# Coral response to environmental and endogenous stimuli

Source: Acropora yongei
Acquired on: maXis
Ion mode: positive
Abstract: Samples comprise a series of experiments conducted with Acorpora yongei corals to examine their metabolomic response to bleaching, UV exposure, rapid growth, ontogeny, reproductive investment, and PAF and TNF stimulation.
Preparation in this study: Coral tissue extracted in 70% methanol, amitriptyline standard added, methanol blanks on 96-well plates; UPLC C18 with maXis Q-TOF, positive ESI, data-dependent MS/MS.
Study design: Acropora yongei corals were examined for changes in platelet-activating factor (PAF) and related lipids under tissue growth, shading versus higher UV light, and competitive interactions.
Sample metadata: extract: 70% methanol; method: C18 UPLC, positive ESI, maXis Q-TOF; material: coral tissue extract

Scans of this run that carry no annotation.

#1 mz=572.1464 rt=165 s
{"mz_values": [112.0485,117.9596,133.0580,135.0349,136.0690,152.0563,186.9528,195.0829,216.0862,224.0571,227.1089,293.1439,299.0993,308.8559,317.2006,333.2783,340.8744,346.0095,367.1140,376.2222,381.0939,384.1887,450.4823,478.2169,487.1143,510.2176,515.8160,570.0728], "intensity_values": [18.43,13.28,17.61,16.26,21.14,100.00,16.26,18.97,17.61,14.09,13.01,15.99,17.08,16.53,16.53,13.28,18.15,14.09,15.99,20.32,17.61,16.53,14.09,19.51,15.44,14.09,16.80,14.64]}

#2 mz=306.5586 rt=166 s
{"mz_values": [112.9708,119.0341,120.0786,127.0531,128.0758,129.1015,135.0271,139.1006,146.9927,158.0985,170.0756,185.9310,188.1711,207.1096,226.9050,243.0621,247.9779,249.9328,252.0452,252.0799,257.1832,258.9287,262.9374,265.9846,268.7032,268.8663,277.1061,293.6927], "intensity_values": [63.55,77.67,75.29,62.36,71.75,70.59,71.75,82.37,82.37,64.70,74.13,76.45,62.36,83.53,64.70,64.70,78.83,63.55,77.67,72.97,84.68,74.13,78.83,100.00,74.13,71.75,69.40,77.67]}

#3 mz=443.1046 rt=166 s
{"mz_values": [112.0493,129.0978,135.0303,136.0620,152.0562,153.0547,181.1696,202.0684,216.0878,218.1036,229.0986,258.1479,265.0878,275.1682,303.0185,306.9248,327.9904,352.3599,352.6775,374.3677,382.2914,394.1843,395.0303,397.1612,404.7084,406.2834,422.1233,426.0372], "intensity_values": [14.51,16.66,29.30,38.45,100.00,16.13,17.74,14.78,29.83,17.47,15.05,17.47,15.86,18.01,19.09,14.51,15.86,21.78,20.43,15.86,14.51,14.51,18.01,14.51,14.78,14.51,14.51,14.78]}

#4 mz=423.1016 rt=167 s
{"mz_values": [95.0282,110.0684,112.0504,113.0511,114.0756,122.0736,129.1032,134.0309,136.0608,139.0303,144.0654,148.0595,152.0568,169.0573,186.0913,216.0859,216.1214,218.0685,222.1044,235.1293,247.1406,299.2268,321.8967,336.1878,354.8713,373.7022,377.1765,386.2310], "intensity_values": [12.94,13.82,100.00,12.06,11.62,14.04,15.58,16.00,71.29,12.94,11.40,14.04,12.72,13.16,11.40,54.83,13.38,15.58,11.40,14.04,13.60,12.50,14.26,14.92,11.40,12.72,14.70,11.62]}

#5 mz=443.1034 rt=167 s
{"mz_values": [112.0505,115.0469,115.0832,126.0927,130.0814,136.0383,136.0613,152.0551,168.0677,174.0357,181.0974,202.0920,216.0881,217.1173,226.1525,285.0268,309.1710,327.0373,328.0385,340.9224,343.0054,362.0188,364.1234,378.7357,381.0359,407.3755,424.2115,440.2519], "intensity_values": [20.00,17.29,14.07,13.57,16.05,16.30,100.00,83.45,14.32,13.83,14.82,14.32,17.29,13.83,15.06,20.00,16.30,15.31,16.78,14.56,16.05,14.82,17.04,17.04,15.31,19.26,18.76,16.05]}

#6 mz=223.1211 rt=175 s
{"mz_values": [91.0509,96.0455,96.0864,97.9683,97.9882,101.9496,115.0575,116.0609,116.9717,117.0695,120.0481,122.9723,123.0076,124.0051,133.0672,143.0712,144.0799,145.0844,146.0700,146.0893,147.0337,155.0594,165.0369,174.9057,176.1079,176.9779,182.8880,198.9657], "intensity_values": [13.34,7.25,7.64,6.22,6.09,14.25,9.45,8.03,6.35,13.99,6.74,6.87,7.12,7.90,6.87,19.69,100.00,28.64,7.25,11.79,6.60,14.25,8.68,6.09,6.99,8.42,6.60,6.48]}

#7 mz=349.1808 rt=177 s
{"mz_values": [98.0964,99.0528,120.0797,132.0407,136.0869,152.1426,154.0387,163.0869,175.1137,185.1314,196.9079,211.0259,215.0314,221.0852,229.1415,237.1384,238.0863,241.9434,242.1650,243.0653,254.1190,266.1290,272.1428,272.9379,273.9350,305.6989,314.8162,349.1832], "intensity_values": [10.00,10.61,9.59,9.80,10.61,12.66,9.39,9.39,12.04,11.02,17.35,10.82,12.45,9.59,11.43,12.66,14.09,10.61,11.22,13.46,9.80,12.24,10.21,11.43,11.02,10.82,9.80,100.00]}

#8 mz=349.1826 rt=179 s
{"mz_values": [110.0665,115.0875,117.0536,120.0678,130.0633,140.0813,143.1243,157.1168,174.0095,187.1435,196.0823,196.1519,220.9256,221.0883,223.0813,227.9286,231.1095,231.1427,236.9088,267.1626,268.9971,271.0642,289.0697,304.1666,313.0816,335.2325,343.7357,349.1825], "intensity_values": [10.65,8.91,8.43,9.54,7.15,7.31,8.91,9.70,9.22,10.65,9.38,7.63,9.54,9.06,8.75,8.26,9.22,7.95,9.70,9.38,9.86,9.06,7.63,7.63,7.79,8.75,8.43,100.00]}

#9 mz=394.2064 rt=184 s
{"mz_values": [103.0498,110.0269,120.0824,129.0992,136.0755,153.0992,155.0805,167.0271,185.9964,200.1693,211.1187,229.2165,234.1753,236.1468,249.8576,278.7953,279.1610,281.0762,281.1029,283.1553,298.1334,305.1602,309.0977,318.9295,339.0586,349.1551,353.3287,354.2345], "intensity_values": [59.82,52.36,100.00,91.61,47.68,50.48,51.40,47.68,60.74,48.60,47.68,52.36,65.42,62.62,55.15,70.09,77.60,49.56,54.23,57.95,52.36,49.56,64.50,47.68,55.15,52.36,57.95,49.56]}

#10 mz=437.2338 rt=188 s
{"mz_values": [101.9577,110.0268,155.0481,169.0805,174.0593,185.1261,197.1621,199.1034,201.1276,203.1280,209.1338,227.0880,228.0487,228.1118,228.1750,244.1618,264.0941,281.2028,288.8970,294.1328,303.1677,325.2131,330.6931,339.2086,350.1074,360.6644,421.2491,437.2337], "intensity_values": [10.44,9.59,9.43,10.10,9.09,13.13,8.92,16.66,11.45,13.46,9.93,9.26,9.09,13.31,8.92,11.28,10.27,12.12,11.28,9.26,9.09,9.09,10.10,13.64,12.46,10.27,11.61,100.00]}

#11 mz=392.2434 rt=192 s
{"mz_values": [116.0738,127.0307,129.1004,144.1044,145.1032,214.1597,235.1750,242.1384,247.1812,252.1558,269.1699,271.1830,275.1055,283.1516,283.1818,285.6890,298.1845,302.8835,315.1094,317.6935,320.7191,335.2087,336.8886,343.7181,346.9567,362.7210,366.1501,392.2432], "intensity_values": [10.41,10.92,13.48,16.72,11.09,10.58,10.92,10.75,10.41,11.09,11.26,12.29,11.43,10.58,14.33,11.43,10.92,11.77,10.92,11.43,19.97,19.46,10.92,26.44,14.33,11.94,11.26,100.00]}

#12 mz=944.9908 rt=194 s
{"mz_values": [204.0878,308.1012,464.8041,480.4744,491.0009,557.2409,580.1194,592.9398,611.2859,648.0162,657.8408,674.9429,719.9739,741.3620,748.8532,789.5224,797.0833,810.1611,815.1592,875.7939,877.4084,935.9289,944.9906], "intensity_values": [52.33,41.87,62.82,51.18,24.42,54.67,38.39,47.69,55.82,54.67,43.03,52.33,75.62,31.41,33.72,88.36,52.33,65.13,40.69,84.90,20.94,54.67,100.00]}

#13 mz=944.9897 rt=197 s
{"mz_values": [94.8769,177.0626,204.0905,271.1096,295.1509,353.2159,365.2328,433.1981,458.1984,721.7739,724.7176,746.2843,765.7697,793.9287,809.0958,844.3190,882.1182,904.5603,923.0471,930.5780,944.9780], "intensity_values": [59.09,44.53,35.46,39.99,18.18,45.45,30.01,51.81,20.92,28.18,44.53,26.37,20.92,34.55,57.28,33.63,30.91,57.28,31.82,41.83,100.00]}

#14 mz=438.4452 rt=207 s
{"mz_values": [116.0695,120.0817,121.0599,164.0746,177.1051,184.0770,185.1640,213.1606,227.1691,229.0024,229.1564,234.0442,234.0838,241.1610,250.1658,259.0538,283.0982,283.9829,291.1135,299.7711,313.8567,326.2449,334.8755,342.1766,363.0229,370.9182,405.2134,418.1913], "intensity_values": [35.82,21.88,13.94,12.26,13.22,20.91,31.01,100.00,16.10,13.94,25.95,16.10,15.38,12.98,12.50,13.70,13.70,14.43,13.22,14.18,12.02,22.60,12.74,16.35,14.90,12.98,15.38,13.22]}

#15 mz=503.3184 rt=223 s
{"mz_values": [107.9596,116.0677,136.0686,168.1323,186.1534,196.1334,214.0116,228.0880,232.1272,233.0742,233.1320,240.1393,247.1774,251.1396,275.1721,293.0558,305.1394,331.8671,360.2605,363.2413,365.1650,366.8631,376.8445,394.3193,404.1248,414.4356,425.3686,503.3252], "intensity_values": [18.58,18.24,19.26,16.89,18.24,22.97,16.89,18.58,19.59,17.22,16.21,17.22,100.00,16.89,84.13,16.89,18.58,17.57,18.92,16.55,18.24,16.55,19.59,19.59,22.63,19.26,20.95,38.84]}

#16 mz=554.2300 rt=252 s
{"mz_values": [95.0845,106.0451,107.9658,165.0895,173.0184,196.1186,203.1735,204.1818,227.0612,231.1792,239.0918,242.0334,253.1273,277.1796,279.1310,335.1598,346.6569,351.2217,352.2120,367.1794,369.2301,391.3766,397.1697,407.1630,423.0936,427.7854,448.2681,490.2473], "intensity_values": [18.18,18.79,17.58,21.81,20.30,16.06,16.37,18.18,16.06,16.37,19.40,17.88,20.91,100.00,16.06,18.79,18.48,38.79,19.09,20.00,44.56,18.48,16.66,19.09,17.58,16.37,18.18,17.88]}

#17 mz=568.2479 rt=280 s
{"mz_values": [125.0581,132.1036,137.0633,159.0838,161.0957,203.1788,216.1364,223.1589,231.1747,234.0415,249.1794,264.9620,277.1800,278.1810,295.1880,297.0727,299.1034,300.8544,313.0890,351.2167,378.8176,383.2477,397.1264,431.1883,469.2302,493.2443,509.2033,566.2625], "intensity_values": [11.87,18.90,13.62,13.62,12.52,14.72,11.87,13.18,22.85,12.52,22.19,12.08,100.00,20.87,23.29,12.08,13.18,13.62,12.74,84.38,12.30,28.34,13.40,12.52,13.18,12.74,12.52,24.61]}

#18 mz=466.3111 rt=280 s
{"mz_values": [109.1009,155.0831,158.0806,159.0875,159.1181,183.1158,189.1645,198.1123,199.1482,200.1523,209.1320,211.1479,213.1639,214.1645,223.1424,225.1644,227.1433,227.1811,241.1954,243.1741,295.2412,309.2560,319.2417,320.2509,337.2516,338.2544,412.2841,413.2862], "intensity_values": [14.76,9.69,17.46,10.27,14.50,10.78,14.06,11.17,19.64,13.10,30.42,12.01,23.23,10.40,14.89,14.58,32.54,12.84,14.76,14.18,12.39,9.69,39.60,9.63,100.00,17.91,73.05,37.35]}

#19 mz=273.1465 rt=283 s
{"mz_values": [105.0683,107.0856,113.9844,137.0944,146.1034,166.0154,185.1048,187.1438,194.0840,203.1094,204.1280,206.1060,222.1374,223.1233,227.1121,235.1316,250.1096,253.1346], "intensity_values": [59.52,52.88,88.43,50.39,61.96,50.39,49.58,57.03,85.11,56.20,57.03,52.05,100.00,52.88,52.88,57.03,54.54,84.28]}

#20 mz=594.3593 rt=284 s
{"mz_values": [104.1055,117.0603,132.1009,178.1081,200.0400,213.1189,227.1245,230.0853,306.1560,311.1062,330.1259,334.1736,355.1382,400.8991,411.4837,435.2727,467.7184,504.2622,505.2011,507.2773,510.2819,512.9061,521.2327,558.3385,566.8241,576.3514,577.3458,594.3632], "intensity_values": [49.10,15.83,22.40,22.17,15.16,11.54,12.67,11.77,13.35,11.99,11.99,17.42,15.16,11.54,11.31,15.61,13.81,16.97,13.81,11.31,12.67,11.99,13.12,28.52,11.31,100.00,19.91,87.99]}

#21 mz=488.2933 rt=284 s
{"mz_values": [107.0868,149.0949,182.0497,192.1178,197.0703,202.1284,213.0463,223.0906,226.9176,234.0782,235.0627,243.0658,255.1485,258.0399,273.8928,293.0561,301.0893,301.9498,309.9219,330.9073,374.9504,375.2086,379.9264,423.1145,469.2303,471.2544,485.2725,488.2991], "intensity_values": [9.36,8.13,11.13,9.01,10.42,7.78,7.78,9.36,10.25,10.25,9.54,9.72,9.89,11.66,10.60,8.31,9.01,12.55,12.01,8.48,8.83,8.48,9.72,8.13,11.31,10.78,8.48,100.00]}

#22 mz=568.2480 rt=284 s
{"mz_values": [104.1052,113.0599,137.0591,181.0817,184.0718,185.0750,203.1833,205.1956,242.0430,243.1682,249.1871,250.1840,260.0568,262.8445,277.1797,278.1832,330.9037,350.8793,351.2141,353.2218,364.2048,365.2224,384.2499,399.1915,432.1808,441.4687,444.0566,565.2550], "intensity_values": [6.68,8.03,21.37,7.01,18.10,6.34,7.35,6.68,7.81,6.22,11.20,9.73,8.94,6.79,100.00,17.08,6.56,7.58,36.21,9.73,16.28,7.46,6.90,7.58,10.07,6.22,8.60,10.07]}

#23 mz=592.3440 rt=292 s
{"mz_values": [104.1076,105.0678,109.0251,132.1016,178.1105,229.1533,279.1592,304.9170,308.1015,340.1627,368.8595,373.8950,377.1654,385.1927,394.2285,402.1870,424.4744,434.0028,434.2765,438.8463,472.4818,473.5162,535.2744,537.2238,558.2802,574.3346,576.3510,577.3613], "intensity_values": [56.80,71.60,74.98,100.00,57.96,71.60,57.96,52.25,71.60,67.06,64.76,51.13,93.16,60.22,51.13,72.73,64.76,76.15,65.89,59.09,51.13,71.60,63.64,61.34,88.66,53.42,86.32,53.42]}

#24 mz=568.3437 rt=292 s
{"mz_values": [104.0889,104.1045,132.0999,135.1138,149.0900,185.0451,241.1520,258.1005,271.1133,295.0694,300.9130,312.9727,335.1855,337.1010,339.9865,379.9106,389.1359,390.2123,395.4782,413.0674,431.2502,433.4599,442.3469,453.3177,530.8725,554.3046,566.3453,568.3452], "intensity_values": [15.19,65.53,28.81,17.41,19.30,17.72,15.19,16.14,17.72,14.25,21.52,15.82,16.77,18.68,20.89,21.52,14.56,18.36,23.41,14.87,14.25,17.72,15.19,22.47,18.68,15.50,15.82,100.00]}

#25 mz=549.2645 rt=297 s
{"mz_values": [116.9655,177.9167,184.0826,195.0860,197.0590,236.1438,261.1178,306.0718,324.1899,330.0966,342.9063,345.4020,360.1359,377.2233,387.2119,402.8297,411.1605,413.0552,414.8692,425.4918,436.8224,439.0797,439.1460,484.6761,488.1875,543.9422,547.2390,549.2684], "intensity_values": [8.89,11.67,12.19,9.75,8.36,8.19,9.93,8.89,7.67,8.54,12.37,11.15,7.49,8.54,9.93,9.58,9.93,9.06,13.24,11.15,9.06,8.89,7.67,11.32,8.54,8.71,9.41,100.00]}

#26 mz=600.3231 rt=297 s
{"mz_values": [104.1074,131.0868,133.0674,144.0593,150.0147,175.0060,183.0983,184.0724,185.0755,187.1110,245.1489,262.9185,266.1749,283.0248,293.0627,295.1241,361.1639,363.2130,416.0294,427.9008,429.1120,463.2826,478.8360,490.3709,497.2211,504.8965,508.8439,582.3222], "intensity_values": [11.68,13.13,13.38,11.68,12.16,14.36,11.44,100.00,13.62,12.41,14.36,12.41,15.82,13.38,12.65,13.87,16.78,11.19,13.87,14.36,14.11,11.92,12.89,11.44,12.89,14.36,12.16,12.16]}

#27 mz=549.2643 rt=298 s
{"mz_values": [115.9618,117.9663,137.0943,150.0562,151.0770,177.0365,188.0923,251.1208,259.0802,297.1412,303.1819,325.1437,331.1063,337.2033,349.2370,358.1233,388.2335,399.2111,412.8814,439.1566,440.1647,463.2741,479.2193,517.2643,534.3262,546.2841,547.1868,549.2643], "intensity_values": [5.47,6.74,4.50,4.99,5.67,5.08,5.28,4.89,15.15,4.50,5.28,4.40,5.96,4.79,4.89,6.45,5.47,4.69,4.59,9.09,7.14,6.55,4.79,4.59,9.28,4.40,5.08,100.00]}

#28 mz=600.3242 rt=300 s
{"mz_values": [99.0410,104.1067,123.0940,132.1050,137.0966,151.1137,155.1045,164.1232,171.1079,184.0728,185.0746,199.1009,215.1486,218.0159,231.1339,255.1579,258.1154,329.1100,345.2365,376.2152,397.9358,401.1021,417.2806,419.2750,427.1308,437.0888,500.3680,597.3488], "intensity_values": [6.10,12.92,6.34,7.42,7.54,6.22,13.28,8.01,7.06,100.00,9.21,6.70,7.65,6.34,6.22,7.18,7.42,6.46,6.34,7.78,6.34,6.82,7.65,13.99,6.94,7.54,10.41,6.22]}

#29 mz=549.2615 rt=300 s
{"mz_values": [95.0070,98.9737,115.9604,133.9643,137.0570,163.0033,187.1165,194.0894,195.1027,213.0461,263.0606,293.0559,295.0284,320.1962,331.0831,358.1280,369.8807,370.3286,387.2079,388.2140,395.9770,407.0106,439.1579,511.0686,520.2515,534.3309,547.2536,549.2665], "intensity_values": [3.53,3.16,5.32,3.27,2.90,3.53,3.16,2.90,3.05,3.37,3.27,4.58,3.00,3.11,3.27,6.63,3.21,2.95,3.37,6.11,3.16,3.32,6.53,2.95,3.00,3.00,4.84,100.00]}

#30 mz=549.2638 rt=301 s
{"mz_values": [131.0343,132.0981,160.9997,185.1290,221.0766,238.1543,259.0809,275.0814,308.1783,315.1487,352.0132,357.1434,358.1237,372.1461,377.2296,387.2120,394.0269,411.1201,417.2276,433.1739,439.1544,440.1562,441.1909,442.1715,451.4847,469.8897,547.2551,549.2677], "intensity_values": [2.88,2.20,2.20,3.52,2.52,2.68,2.36,2.72,2.24,2.16,2.36,2.72,9.73,2.28,4.24,3.88,2.48,3.12,2.24,2.32,3.40,2.52,2.56,3.60,2.88,2.40,9.17,100.00]}

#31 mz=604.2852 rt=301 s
{"mz_values": [110.1063,131.0867,132.0958,133.0972,137.0947,151.1068,155.1054,162.0873,170.1278,175.1139,184.0730,185.0477,185.0761,189.1254,190.1750,191.1396,213.1282,227.1452,231.1429,233.1492,271.1755,313.2332,334.2060,375.2083,389.1829,401.2676,428.2713,429.0872], "intensity_values": [16.76,14.83,17.31,16.21,43.95,16.21,60.16,16.48,17.86,42.04,100.00,17.58,25.56,31.86,17.03,15.11,14.83,19.78,17.31,26.37,20.87,15.93,16.76,18.13,15.38,31.05,14.83,16.48]}

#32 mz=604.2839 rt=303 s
{"mz_values": [105.1106,107.0496,109.1041,124.0432,147.0798,155.0086,175.1101,184.0753,213.1100,218.1333,229.1532,235.1387,241.1581,279.0613,281.1730,286.1807,306.3538,322.1613,342.8878,343.1421,354.0024,401.2628,419.2545,420.2861,432.2549,460.7117,516.0474,558.3394], "intensity_values": [17.35,14.64,14.18,12.61,13.73,14.18,13.96,100.00,12.39,14.18,13.73,15.32,13.96,13.51,12.39,12.16,15.99,14.64,14.18,12.16,12.61,20.95,15.54,12.61,14.87,13.73,12.61,14.64]}

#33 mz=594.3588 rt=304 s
{"mz_values": [104.1073,132.1010,133.0996,161.0983,178.1084,179.0707,180.1135,187.1165,251.1713,252.1563,257.1901,299.0002,305.2126,307.1068,337.1669,357.8962,387.2226,393.2019,411.2874,416.2325,442.4977,447.9188,456.2589,470.5114,524.3312,576.3538,592.3343,594.3613], "intensity_values": [55.86,9.35,7.98,6.16,7.53,6.73,6.50,5.93,5.93,7.87,8.09,6.16,5.59,5.70,6.27,6.04,8.55,5.93,8.21,9.58,6.16,8.21,7.41,6.50,7.41,9.12,7.64,100.00]}

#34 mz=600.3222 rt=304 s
{"mz_values": [104.1061,116.0418,117.0689,137.0594,141.0653,163.1177,177.1292,182.0497,184.0745,185.0722,242.2009,249.2228,252.1816,256.1221,268.1104,279.1512,281.1013,327.2299,331.1534,345.2357,361.2548,412.2752,422.8565,437.4176,466.1529,563.6585,597.3713,598.2783], "intensity_values": [14.75,25.24,15.25,24.26,13.50,13.24,13.75,14.75,100.00,34.25,15.00,15.25,13.24,18.51,17.00,18.51,18.51,16.50,14.75,14.50,14.25,26.00,14.75,15.00,14.00,15.50,14.00,14.00]}

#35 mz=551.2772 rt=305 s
{"mz_values": [185.0344,185.0777,185.1346,203.0490,209.0307,211.1450,240.1026,260.0836,285.1115,324.1042,339.1213,358.1148,359.1210,387.2239,389.2276,390.0161,411.8149,421.4869,428.9393,437.0309,454.9509,471.0946,491.2312,495.2573,518.4695,548.2570,549.2706,551.2819], "intensity_values": [5.45,5.77,6.20,5.88,5.67,6.20,6.84,6.84,6.20,5.88,6.20,9.20,5.77,9.09,9.84,6.52,6.95,6.52,6.10,5.99,6.41,5.88,5.45,5.99,5.88,13.48,71.88,100.00]}

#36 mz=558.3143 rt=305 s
{"mz_values": [76.0912,125.0003,127.0579,131.0003,140.9591,184.0725,185.0757,186.0754,202.0633,215.1517,234.0204,235.1207,239.1783,247.1099,252.0396,283.1792,285.0677,303.9069,304.1393,355.1195,371.9200,382.8838,403.9213,406.0840,419.9806,522.2738,538.3827,540.3054], "intensity_values": [11.68,12.08,13.27,10.30,13.46,100.00,14.45,10.69,10.30,11.88,11.68,10.10,10.89,10.30,13.66,12.08,12.08,10.89,14.26,9.90,9.90,9.70,9.70,10.50,11.09,12.28,10.50,11.49]}

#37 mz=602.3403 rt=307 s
{"mz_values": [104.1064,105.0678,105.1107,137.0960,153.1166,155.0633,165.1319,169.0919,170.9960,184.0737,189.0708,199.1395,241.1366,254.1481,255.1643,257.1551,257.2093,258.1102,269.1836,295.1174,309.2205,373.1029,375.2664,397.1859,403.0536,417.2713,425.2224,585.3484], "intensity_values": [15.15,9.26,8.92,9.26,9.93,10.27,9.59,10.10,8.92,100.00,9.77,9.93,9.26,9.09,11.45,9.09,10.10,9.43,10.27,9.09,8.92,12.12,9.26,9.59,10.61,15.15,8.92,10.77]}

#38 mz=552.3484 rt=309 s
{"mz_values": [104.1059,105.1107,117.9534,123.0410,124.0453,132.1055,133.1050,139.0751,178.1038,184.0708,202.0915,223.0756,236.1504,239.1690,241.1922,298.1164,342.0962,374.2107,382.3896,390.1259,393.8968,534.3409,535.3519,536.3502,550.2634,550.2701,550.3151,552.3558], "intensity_values": [25.95,9.21,9.72,12.73,9.21,26.64,18.09,10.72,19.43,13.40,14.23,9.88,11.22,13.23,10.55,9.55,10.05,10.55,11.05,13.90,9.55,100.00,33.15,13.23,17.09,12.40,14.75,75.05]}

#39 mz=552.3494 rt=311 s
{"mz_values": [104.1067,105.1132,107.9659,132.1000,133.1030,178.1066,184.0742,202.9695,301.9151,306.1590,324.1506,328.1472,330.2415,350.0112,361.0733,361.2105,362.2089,378.9881,446.3239,454.6705,495.2087,534.3391,535.3442,535.4541,535.7858,536.3502,549.2554,552.3519], "intensity_values": [48.29,6.85,5.00,25.78,7.35,11.43,6.00,4.21,4.07,4.21,4.14,4.14,4.28,4.21,4.07,10.14,4.28,4.36,5.22,4.28,6.50,52.98,20.21,4.57,4.50,10.43,4.71,100.00]}

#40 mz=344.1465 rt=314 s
{"mz_values": [93.0694,105.0719,111.0187,111.0439,119.0170,131.0007,147.0295,149.0108,156.0347,157.0366,158.9974,165.0373,168.9825,174.0334,184.0287,187.0349,191.0462,191.0957,210.0504,219.0515,228.0567,237.0627,263.1227,264.1270,276.8849,291.1513,293.0520,325.1618], "intensity_values": [19.57,22.02,23.85,19.57,19.57,18.65,62.99,33.03,100.00,23.85,37.92,22.33,20.48,33.64,19.26,26.90,19.57,22.63,19.87,22.33,41.89,25.39,37.01,19.26,21.11,18.96,35.47,19.87]}

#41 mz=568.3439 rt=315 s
{"mz_values": [104.1079,129.0577,132.1020,135.0006,158.1073,184.0800,213.0491,215.1457,250.1253,260.1637,263.0930,272.0908,295.1345,308.1261,317.1057,331.0847,351.1812,373.1144,389.0104,389.2381,396.0009,400.1940,405.4023,442.2430,443.2451,444.2494,457.1096,568.3506], "intensity_values": [19.36,6.67,28.98,7.05,8.33,9.23,6.79,6.54,7.69,7.18,6.54,6.92,7.31,7.31,6.67,7.43,8.07,6.54,8.07,7.43,7.18,7.18,8.46,100.00,21.15,8.46,6.67,9.36]}

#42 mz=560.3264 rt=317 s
{"mz_values": [105.0719,114.0970,141.0441,166.0615,182.1034,184.0727,185.0761,212.9522,241.1953,244.1529,245.1179,290.0487,291.1513,303.1994,306.1695,337.1048,357.1895,364.4506,375.3975,384.3574,389.2263,395.4744,403.2821,418.2163,452.6867,501.1386,537.9807,542.2358], "intensity_values": [8.17,7.88,9.74,8.59,10.46,100.00,10.17,9.31,7.17,9.60,7.88,8.74,10.89,8.02,9.17,14.76,7.88,8.02,7.88,8.17,7.74,9.17,7.31,8.31,8.02,8.59,7.59,7.74]}

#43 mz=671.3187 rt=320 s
{"mz_values": [91.0491,101.0054,107.0846,109.0999,121.1005,129.0576,131.0906,145.0498,145.0963,147.1149,155.0737,157.0963,161.1312,173.1324,175.1499,176.1478,183.1171,187.1202,197.1315,213.1671,215.1810,229.1934,239.1802,257.1902,275.2024,331.2263,569.2709,671.3220], "intensity_values": [18.02,17.24,18.54,25.32,16.19,19.06,18.27,34.20,39.70,36.82,33.94,30.54,28.47,26.64,37.60,17.75,21.67,18.54,24.02,37.33,100.00,17.24,48.56,69.19,49.88,39.94,16.46,95.56]}

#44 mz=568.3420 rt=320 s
{"mz_values": [92.0583,131.0833,132.1050,145.1049,173.1364,184.0825,187.1109,206.0629,211.1476,226.8955,263.1056,291.2087,306.1552,331.0771,332.1136,332.1752,333.1734,356.6545,370.9836,385.2725,395.4819,411.1441,442.2396,443.2415,445.2484,484.5795,565.2892,568.3420], "intensity_values": [16.09,16.63,15.01,15.55,15.82,17.70,18.23,18.76,18.49,15.01,18.23,15.01,21.98,21.45,15.01,16.36,15.55,17.70,15.28,23.06,15.55,22.52,100.00,60.84,23.60,17.43,15.55,21.45]}

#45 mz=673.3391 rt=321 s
{"mz_values": [105.0714,109.0993,119.0840,121.1002,131.0888,133.1012,135.1170,145.0505,147.1162,159.1149,161.1323,163.0583,163.1465,169.1027,173.1301,187.1074,197.1363,201.1248,215.1404,215.1785,229.1558,229.1955,239.1789,257.1883,275.2007,331.2214,349.2406,671.3287], "intensity_values": [21.06,24.30,28.42,22.53,27.10,53.17,28.86,36.38,28.12,43.90,34.01,37.11,24.74,23.41,39.04,21.80,21.66,21.50,22.97,100.00,23.41,58.01,51.56,91.75,34.33,21.20,33.72,22.39]}

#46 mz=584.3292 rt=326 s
{"mz_values": [104.1069,105.1103,184.0733,566.3287,568.3429,582.3131], "intensity_values": [17.63,6.00,100.00,4.24,12.83,8.70]}

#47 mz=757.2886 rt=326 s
{"mz_values": [155.0929,261.0293,273.1190,291.0508,293.0571,306.0856,311.0634,313.1309,321.0470,339.0569,343.0425,348.0589,393.1701,401.1962,403.2061,437.1016,453.0873,455.1024,456.1104,457.1110,474.1165,622.3776,655.2575,711.2857,712.2753,713.3002,714.3118,722.2883], "intensity_values": [8.62,11.89,10.25,10.40,28.08,9.21,12.78,9.51,60.79,20.95,9.51,10.40,10.55,10.55,13.67,16.05,9.36,100.00,20.20,12.34,8.76,9.21,10.10,28.69,8.92,51.56,11.74,8.76]}

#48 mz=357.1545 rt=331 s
{"mz_values": [121.0979,131.0011,133.1003,147.0307,149.0101,155.0261,156.0354,158.9973,165.0424,177.0071,195.1020,201.0065,204.1077,219.0180,219.0533,227.0222,228.0561,229.0632,233.0358,237.0622,267.1276,276.1297,293.0564,311.0644,315.1639,339.1402,355.1886,357.1555], "intensity_values": [16.25,17.81,22.08,16.98,18.23,11.66,45.83,10.94,11.98,11.25,49.17,15.42,26.46,16.87,21.67,11.88,45.41,14.89,10.83,18.86,11.46,100.00,51.27,65.72,22.71,13.75,35.52,34.69]}

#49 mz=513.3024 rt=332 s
{"mz_values": [95.0840,105.0691,107.0861,109.1000,119.0843,121.1012,133.0989,135.1154,136.0640,136.1197,139.0774,147.1157,149.0951,151.0623,159.1190,161.1316,171.1143,175.1482,177.1260,184.0719,186.1405,188.1497,189.1282,199.1428,241.1955,259.2067,367.2102,385.1342], "intensity_values": [22.47,33.08,21.97,15.06,14.56,21.97,15.06,43.46,14.82,16.78,15.06,47.17,25.93,17.29,20.50,29.88,17.29,34.08,14.56,100.00,15.31,15.06,15.31,23.46,68.41,53.56,14.56,18.27]}

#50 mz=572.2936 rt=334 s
{"mz_values": [98.9816,104.1058,117.0706,121.0994,124.0807,131.0838,132.1046,133.0990,133.1225,143.0816,145.0965,159.1136,173.0205,173.1298,187.1500,191.1341,196.1118,201.1616,215.1787,229.1949,260.0528,275.0417,295.2400,302.6866,313.2458,387.2874,388.2948,424.4170], "intensity_values": [8.99,9.54,10.75,10.09,7.02,22.03,7.57,9.43,7.89,12.50,12.72,8.22,18.64,8.77,10.96,7.13,7.89,9.54,10.86,12.17,7.02,8.55,12.17,7.46,10.20,100.00,21.72,8.33]}

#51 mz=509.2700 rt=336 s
{"mz_values": [104.1063,104.1354,105.0737,105.1113,129.0687,132.1014,178.1066,234.1403,259.2106,297.1133,298.2807,352.0836,382.9377,509.2675], "intensity_values": [100.00,4.05,5.74,9.47,4.37,29.44,27.69,7.31,5.09,4.24,4.83,4.24,4.11,13.71]}
